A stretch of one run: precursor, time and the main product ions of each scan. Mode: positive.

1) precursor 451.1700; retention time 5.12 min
#M/Z	I(rel)
331.092	4
387.170	50
393.083	6
394.130	27
395.071	100
433.112	41

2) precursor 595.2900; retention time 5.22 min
#M/Z	I(rel)
117.010	3
213.055	2
409.109	4
425.114	15
481.176	100
539.229	29
595.286	4

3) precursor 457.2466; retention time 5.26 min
#M/Z	I(rel)
106.082	12
122.908	12
156.139	100
182.889	11
217.802	9
233.774	10
247.100	18
250.985	29
325.163	20
335.275	10
385.955	10
435.710	11
449.393	10

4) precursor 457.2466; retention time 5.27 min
#M/Z	I(rel)
156.076	41
194.993	12
209.078	15
212.964	13
250.960	19
265.084	11
325.159	25
327.018	25
343.194	11
345.121	11
369.223	20
371.269	11
397.274	59
398.187	21
399.214	32
413.245	19
415.195	16
421.253	12
425.328	16
438.747	43
439.378	100
440.363	18

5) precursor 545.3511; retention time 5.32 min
#M/Z	I(rel)
184.111	32
225.207	27
283.069	33
299.223	14
338.255	14
355.243	17
357.049	21
373.176	21
429.107	30
439.389	18
457.096	21
464.270	26
471.282	25
485.421	100
487.403	33
489.324	18
497.421	54
499.156	30
509.490	19
510.225	16
513.341	34
527.456	15

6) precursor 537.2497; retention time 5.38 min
#M/Z	I(rel)
181.026	8
214.002	2
281.053	4
300.063	3
369.183	100
444.380	3
447.170	17
464.925	2
470.358	2
479.196	7

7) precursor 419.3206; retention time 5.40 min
#M/Z	I(rel)
133.084	4
134.091	3
149.079	2
150.086	3
162.111	22
163.117	47
190.084	7
191.090	91
191.112	3
192.096	100
208.117	3
209.123	65
372.310	4
373.316	8

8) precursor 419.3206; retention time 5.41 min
#M/Z	I(rel)
162.141	3
163.153	5
190.154	2
191.110	14
192.119	12
208.204	13
209.125	100
372.367	7
373.323	11
400.370	18
401.340	27

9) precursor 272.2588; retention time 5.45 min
#M/Z	I(rel)
100.083	17
254.246	18
255.161	8
272.255	100

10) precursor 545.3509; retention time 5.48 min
#M/Z	I(rel)
137.031	12
309.382	13
339.394	10
341.285	14
343.171	8
355.310	12
357.209	16
387.258	11
433.172	7
446.920	12
457.266	12
459.023	43
460.721	12
481.123	7
483.535	8
485.267	40
486.336	21
513.002	23
515.039	18
527.150	25
528.242	18
545.351	100

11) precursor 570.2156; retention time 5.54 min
#M/Z	I(rel)
448.164	3
449.107	100
511.298	2
512.234	2
513.402	3
514.301	5
535.250	2
551.544	7
552.595	33
553.205	100
561.017	3

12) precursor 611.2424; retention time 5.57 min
#M/Z	I(rel)
349.111	15
355.140	38
356.067	65
373.151	16
381.084	15
473.304	15
481.385	22
510.708	20
511.501	15
523.262	28
535.327	17
541.314	18
549.141	19
551.342	78
552.754	20
553.432	19
555.304	63
567.075	34
570.362	19
576.411	21
593.225	100
594.334	30

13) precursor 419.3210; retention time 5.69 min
#M/Z	I(rel)
133.084	4
134.091	4
149.079	2
150.086	2
162.111	23
163.117	46
190.084	6
190.106	2
191.090	92
191.112	2
192.096	100
208.116	4
209.123	65
372.310	4
373.316	8

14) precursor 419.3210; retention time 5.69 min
#M/Z	I(rel)
162.113	3
163.127	6
190.091	2
191.098	15
192.122	14
208.212	13
209.125	100
372.312	7
373.365	10
400.353	18
401.327	27

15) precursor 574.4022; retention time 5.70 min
#M/Z	I(rel)
294.772	4
401.371	4
470.983	6
487.405	6
497.314	12
502.608	9
503.236	5
513.307	4
516.441	6
520.609	9
523.335	4
524.693	17
529.363	4
530.312	8
539.292	14
542.620	4
547.911	6
555.667	12
556.428	100
557.414	65
562.492	4
565.947	4

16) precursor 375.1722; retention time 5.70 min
#M/Z	I(rel)
263.047	48
319.110	100
375.173	61

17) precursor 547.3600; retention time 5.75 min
#M/Z	I(rel)
475.084	7
475.864	2
487.229	12
488.288	4
529.323	14
530.403	12
538.159	100
538.849	28

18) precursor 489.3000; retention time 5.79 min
#M/Z	I(rel)
127.826	2
319.106	7
320.113	17
321.117	17
333.205	2
375.174	10
376.176	63
377.179	100
431.217	3
433.241	11

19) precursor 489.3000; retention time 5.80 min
#M/Z	I(rel)
376.179	8
377.186	11
431.281	6
432.354	52
433.260	100

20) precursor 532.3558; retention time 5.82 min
#M/Z	I(rel)
403.240	3
431.221	19
487.276	81
487.943	2
515.335	100

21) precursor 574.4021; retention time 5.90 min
#M/Z	I(rel)
397.837	8
419.176	14
456.182	7
480.970	7
487.081	8
489.989	11
497.371	29
498.324	10
511.138	19
513.255	11
514.272	21
515.430	12
516.323	13
521.334	9
528.379	8
538.542	14
539.373	31
548.143	9
555.650	30
556.441	100
557.386	85
558.485	15

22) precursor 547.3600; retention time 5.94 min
#M/Z	I(rel)
237.283	5
339.359	5
340.883	5
343.262	3
371.193	5
403.330	5
430.400	4
432.153	6
471.305	3
475.139	15
485.393	4
487.276	42
488.292	20
489.423	12
491.268	6
524.600	4
527.807	3
528.716	7
529.497	69
530.444	75
538.214	100
538.863	37

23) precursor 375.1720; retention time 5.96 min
#M/Z	I(rel)
263.048	60
264.051	5
319.111	100
320.114	12
375.174	65

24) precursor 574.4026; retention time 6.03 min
#M/Z	I(rel)
183.207	2
251.316	2
450.357	2
459.123	2
466.725	2
472.726	2
481.135	100
481.783	19
482.386	7
487.446	4
488.432	8
539.439	4
556.559	4
557.426	9
566.114	4

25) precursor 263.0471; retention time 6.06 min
#M/Z	I(rel)
132.109	2
137.062	5
151.081	3
155.169	3
161.196	5
184.914	2
189.171	8
201.198	6
204.031	3
205.254	5
206.941	2
219.239	6
221.272	10
227.190	3
245.245	100
246.038	2

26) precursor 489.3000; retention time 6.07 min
#M/Z	I(rel)
376.188	7
377.168	9
431.302	3
432.276	37
433.247	100
471.331	32
472.318	54

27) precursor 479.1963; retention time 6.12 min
#M/Z	I(rel)
193.130	2
339.203	13
367.074	4
369.188	5
423.165	100
424.088	3
447.189	21
461.318	3

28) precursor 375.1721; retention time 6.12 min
#M/Z	I(rel)
263.047	45
319.110	100
375.173	57

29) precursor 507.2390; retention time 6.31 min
#M/Z	I(rel)
153.155	5
285.185	5
335.232	5
369.285	13
377.201	5
387.211	6
391.218	6
400.010	76
406.197	6
414.732	100
419.245	12
429.307	5
433.384	9
447.245	29
449.298	32
461.254	12
463.275	8
471.142	11
488.741	15
489.373	58
490.320	9
498.853	26

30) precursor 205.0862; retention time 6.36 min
#M/Z	I(rel)
121.102	12
131.162	8
133.104	7
135.118	11
147.026	7
147.902	8
159.117	22
163.113	21
187.075	10
205.088	100

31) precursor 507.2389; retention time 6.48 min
#M/Z	I(rel)
101.983	14
133.085	25
146.982	60
151.843	14
161.882	13
173.951	29
179.222	17
191.205	16
198.992	15
213.047	15
240.936	26
267.088	17
299.754	19
361.266	16
364.028	20
369.298	100
447.141	30
488.949	61

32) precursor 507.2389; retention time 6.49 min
#M/Z	I(rel)
307.111	5
349.266	4
369.265	9
383.292	18
395.219	5
409.172	4
419.305	9
421.676	6
444.145	4
445.289	5
447.205	35
448.433	11
449.228	47
451.226	5
461.392	6
463.227	4
471.409	4
477.116	5
489.168	54
490.268	11
498.824	100
499.598	10

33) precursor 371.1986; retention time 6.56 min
#M/Z	I(rel)
83.083	6
101.048	4
159.001	43
165.099	8
211.078	8
215.059	100
239.160	2
259.197	3
271.085	3
283.187	3
311.268	3
313.198	3
315.163	9
325.390	2
327.220	2
335.025	4
353.260	20
354.101	3
355.107	14

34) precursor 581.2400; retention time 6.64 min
#M/Z	I(rel)
133.086	7
177.112	3
239.047	3
337.025	7
393.087	19
469.118	13
525.181	100
581.243	96

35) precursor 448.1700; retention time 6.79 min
#M/Z	I(rel)
129.066	19
131.056	29
133.084	5
137.093	2
148.083	14
162.111	21
163.117	46
164.121	15
187.005	2
190.083	8
191.090	92
192.096	100
193.100	34
208.165	2
209.123	78
210.127	41
259.013	5
287.233	2
401.347	9
402.353	7
429.347	3
448.174	72

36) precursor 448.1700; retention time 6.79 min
#M/Z	I(rel)
129.089	10
131.072	10
141.143	4
142.161	2
148.087	3
163.148	7
190.091	3
191.105	19
192.184	22
193.121	5
209.119	100
210.116	34
289.214	2
290.085	3
336.234	2
400.430	5
401.365	12
402.466	6
428.414	14
429.399	35
430.444	32
431.512	26

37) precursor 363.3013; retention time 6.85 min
#M/Z	I(rel)
89.068	9
99.055	7
133.164	8
151.139	8
177.111	14
195.105	56
209.149	8
221.149	7
246.972	10
257.109	10
265.299	8
301.184	8
303.169	48
305.097	19
307.182	24
317.049	11
318.381	9
321.167	15
327.098	16
331.195	9
345.171	100
346.176	54

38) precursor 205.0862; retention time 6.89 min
#M/Z	I(rel)
95.058	11
95.944	9
113.132	9
159.118	18
163.113	18
180.976	10
205.088	100

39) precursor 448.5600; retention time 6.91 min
#M/Z	I(rel)
85.112	8
99.076	5
129.059	85
131.040	100
132.105	9
141.127	21
142.119	12
148.039	24
182.190	3
191.102	4
192.112	9
209.056	23
210.173	19
289.086	17
290.246	29
307.287	5
308.246	6
340.237	5
348.778	40
429.443	13
432.376	3
439.943	14

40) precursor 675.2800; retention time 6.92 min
#M/Z	I(rel)
133.086	4
177.112	2
333.084	5
389.147	11
507.092	8
562.161	8
563.156	66
618.223	10
619.218	100
675.282	40

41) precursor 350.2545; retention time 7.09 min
#M/Z	I(rel)
115.094	14
117.073	4
133.105	8
135.084	4
143.089	16
171.120	100
218.158	7
235.206	5
333.280	3
350.255	9

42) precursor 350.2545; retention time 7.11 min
#M/Z	I(rel)
115.139	3
143.045	5
144.173	5
171.113	100
218.127	94
226.148	4
235.201	2
305.298	3
315.232	3
332.240	14
333.247	26

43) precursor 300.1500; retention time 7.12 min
#M/Z	I(rel)
205.202	5
211.102	8
214.990	5
228.169	25
230.199	4
240.217	20
241.084	16
244.153	5
254.314	8
255.278	6
256.183	4
257.112	8
258.146	6
259.103	4
264.235	10
266.311	4
268.198	11
272.296	11
282.164	100
283.123	73
283.879	5
285.272	6

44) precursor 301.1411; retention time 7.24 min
#M/Z	I(rel)
121.105	5
123.158	6
175.085	7
187.224	5
189.234	5
192.995	5
201.252	5
213.187	12
217.194	10
227.201	7
231.093	8
240.276	21
241.099	15
243.182	19
245.184	18
255.196	27
257.130	6
259.237	21
269.329	6
282.297	8
283.192	100
284.209	5

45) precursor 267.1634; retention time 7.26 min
#M/Z	I(rel)
123.030	31
137.168	7
151.111	6
163.186	8
169.058	49
171.184	8
176.203	7
179.225	11
183.163	18
185.162	7
193.216	7
197.189	29
203.164	17
207.143	12
209.062	24
211.146	37
221.126	9
225.251	24
231.153	12
235.213	10
249.106	100
250.045	7

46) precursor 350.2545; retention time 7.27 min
#M/Z	I(rel)
115.054	4
143.079	7
144.128	6
171.108	100
218.102	87
226.184	5
332.270	9
333.331	11

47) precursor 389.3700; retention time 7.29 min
#M/Z	I(rel)
132.121	1
133.128	29
162.143	13
178.164	1
179.170	16
298.305	2
325.316	3
343.326	3
371.359	2
372.342	5
389.369	100

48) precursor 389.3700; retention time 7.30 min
#M/Z	I(rel)
132.145	3
133.144	78
162.166	12
298.330	10
325.339	21
326.384	3
329.271	3
342.352	4
343.351	100
344.022	3
371.411	57
372.360	43

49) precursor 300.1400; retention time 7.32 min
#M/Z	I(rel)
124.898	5
137.136	4
148.103	5
168.093	6
174.950	5
183.202	4
225.040	4
226.150	6
238.244	5
241.164	8
242.243	7
243.247	4
254.279	36
255.146	11
257.246	7
258.146	10
259.118	6
265.230	10
271.218	4
272.273	6
282.170	88
283.087	100

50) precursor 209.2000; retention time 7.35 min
#M/Z	I(rel)
111.070	2
121.146	3
123.101	6
135.080	6
139.123	23
149.030	43
151.124	7
153.166	7
163.097	5
167.075	33
173.200	4
177.131	3
181.159	6
182.181	33
190.157	3
191.099	100
192.142	5

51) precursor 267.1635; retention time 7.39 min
#M/Z	I(rel)
109.055	8
123.120	36
129.076	7
143.048	10
163.107	10
168.166	7
169.104	58
183.156	13
193.242	10
197.122	6
203.260	13
205.131	9
207.196	10
209.154	25
211.211	23
221.181	12
223.249	7
224.205	6
225.092	28
231.113	11
239.177	9
249.222	100

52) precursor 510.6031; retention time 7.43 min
#M/Z	I(rel)
133.084	6
134.091	5
150.086	3
162.111	10
163.117	51
164.123	32
191.090	42
192.096	100
192.118	2
193.102	36
209.123	3
210.129	74
211.134	3

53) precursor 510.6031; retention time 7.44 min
#M/Z	I(rel)
150.053	3
162.105	4
163.134	13
164.131	3
191.113	16
192.090	36
193.090	15
209.256	7
210.109	100
211.080	6
490.595	4
492.577	61
493.367	4

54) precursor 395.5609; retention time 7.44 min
#M/Z	I(rel)
90.126	3
94.080	2
95.086	100

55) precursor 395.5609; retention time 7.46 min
#M/Z	I(rel)
95.083	100
96.089	11

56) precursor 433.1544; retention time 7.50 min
#M/Z	I(rel)
159.085	3
215.118	12
223.054	10
244.997	12
271.203	7
279.091	32
320.999	33
335.181	49
377.079	100
415.218	3

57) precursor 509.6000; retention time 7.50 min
#M/Z	I(rel)
133.084	7
134.091	3
149.079	2
150.085	2
162.111	29
163.117	56
164.123	21
190.084	8
191.090	81
191.112	3
192.096	100
193.102	23
209.123	44
210.129	48
321.030	5

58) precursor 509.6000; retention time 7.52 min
#M/Z	I(rel)
133.140	3
149.086	4
150.076	3
162.077	11
163.094	13
164.125	2
190.078	4
191.089	39
192.057	45
193.044	11
209.103	69
210.097	82
211.096	4
271.240	3
335.157	8
449.118	3
453.093	11
489.573	2
490.583	41
491.537	100
492.195	6

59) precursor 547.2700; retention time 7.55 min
#M/Z	I(rel)
237.166	3
319.148	3
403.407	3
417.331	3
427.326	3
459.485	3
469.520	4
470.545	5
473.277	4
486.518	4
487.329	7
488.256	4
489.299	15
490.657	3
491.329	32
501.433	4
502.668	4
511.432	6
528.299	5
529.406	100
530.393	58
535.814	4

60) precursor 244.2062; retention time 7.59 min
#M/Z	I(rel)
83.031	6
110.082	7
123.158	7
151.041	7
157.096	11
160.064	9
161.098	11
167.168	32
174.002	15
182.126	3
183.145	7
184.958	5
198.247	9
198.950	10
202.047	7
212.186	9
217.170	13
226.154	100
227.112	45

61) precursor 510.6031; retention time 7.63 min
#M/Z	I(rel)
133.084	3
134.090	3
162.111	10
163.117	45
164.123	38
165.127	13
190.084	3
191.090	39
192.096	100
193.101	73
194.106	17
210.129	59
211.133	49
212.139	3
492.596	3
493.603	3

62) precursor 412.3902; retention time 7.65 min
#M/Z	I(rel)
120.152	24
143.067	23
146.078	21
148.032	21
223.151	23
301.142	100
305.130	27
324.146	38
366.335	30
374.307	25

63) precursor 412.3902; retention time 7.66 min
#M/Z	I(rel)
267.316	8
269.099	33
283.152	11
301.267	18
305.076	13
306.171	9
324.214	17
352.228	26
353.154	14
354.398	20
366.416	10
368.285	10
370.196	20
371.070	9
374.367	15
376.451	14
377.283	11
394.294	73
395.267	100
398.199	60
403.313	11
404.070	10

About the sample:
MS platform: LTQ Velos ETD
Method: LC-MS/MS lipidomics, positive mode
Run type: pooled QC
Title: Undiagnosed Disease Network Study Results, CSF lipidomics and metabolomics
